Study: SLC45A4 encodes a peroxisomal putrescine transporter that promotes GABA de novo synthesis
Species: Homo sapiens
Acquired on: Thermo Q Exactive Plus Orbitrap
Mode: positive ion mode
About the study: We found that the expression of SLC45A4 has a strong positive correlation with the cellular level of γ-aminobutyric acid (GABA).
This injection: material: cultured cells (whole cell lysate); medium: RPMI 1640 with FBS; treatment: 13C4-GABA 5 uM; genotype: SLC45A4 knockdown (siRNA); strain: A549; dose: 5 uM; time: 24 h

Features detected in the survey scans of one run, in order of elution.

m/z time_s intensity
282.100 360 5.3e4
193.150 360 4.3e4
497.196 360 3.4e4
407.165 360 7.0e4
89.079 360 6.2e4
232.657 360 5.2e4
206.139 360 4.4e4
124.156 360 3.3e4
222.184 360 3.3e4
222.079 360 2.4e5
390.070 360 1.4e5
164.141 360 1.2e5
121.087 360 8.4e4
484.325 360 6.2e4
157.097 360 5.3e4
166.135 360 4.7e4
476.284 360 4.7e4
112.087 360 3.2e4
94.071 360 3.2e4
85.077 361 7.2e4
103.087 361 3.5e4
125.107 361 3.0e4
313.078 361 3.0e4
187.120 361 2.6e5
175.001 361 2.2e5
374.105 361 1.2e5
357.096 361 5.1e4
128.125 361 4.3e4
341.118 361 3.7e4
392.049 361 3.5e4
110.060 361 3.5e4
414.200 361 3.2e4
129.128 361 2.4e5
415.206 361 1.1e5
239.665 361 1.1e5
399.229 361 7.1e4
77.100 361 6.1e4
351.117 361 5.1e4
157.079 361 4.5e4
258.169 361 3.2e4
352.123 362 2.8e5
235.012 362 5.5e4
391.188 362 4.4e4
223.173 362 4.3e4
157.133 362 4.1e4
434.113 362 4.0e4
212.084 362 3.5e4
182.009 362 3.2e4
146.093 362 3.0e4
196.619 362 1.6e5
118.075 362 7.8e4
101.079 362 4.0e4
296.095 362 4.0e4
377.079 362 3.6e4
188.195 362 3.4e4
280.175 362 3.4e4
232.081 362 3.2e4
211.012 362 2.3e5
275.118 362 1.4e5
215.109 362 1.3e5
297.158 362 7.1e4
233.621 362 6.7e4
409.230 362 5.5e4
332.123 362 5.3e4
141.065 362 5.0e4
417.229 362 4.9e4
257.143 362 4.2e4
392.027 362 3.8e4
228.062 362 3.8e4
456.095 362 3.7e4
325.142 362 3.5e4
278.122 363 1.2e5
320.656 363 9.5e4
195.624 363 6.7e4
408.308 363 6.3e4
320.153 363 5.4e4
272.200 363 5.3e4
159.089 363 4.8e4
274.660 363 4.7e4
362.210 363 4.5e4
469.252 363 4.4e4
167.964 363 4.4e4
270.639 363 3.6e4
128.071 363 3.5e4
295.077 363 3.5e4
140.985 363 3.2e4
213.108 363 3.2e4
205.068 363 1.3e5
328.645 363 6.8e4
450.091 363 5.2e4
483.218 363 4.8e4
98.072 363 4.3e4
436.193 363 3.9e4
523.176 363 3.6e4
216.629 363 3.6e4
322.196 363 3.2e4
178.035 363 3.1e4
291.096 363 2.4e5
484.224 363 1.6e5
298.107 363 1.3e5
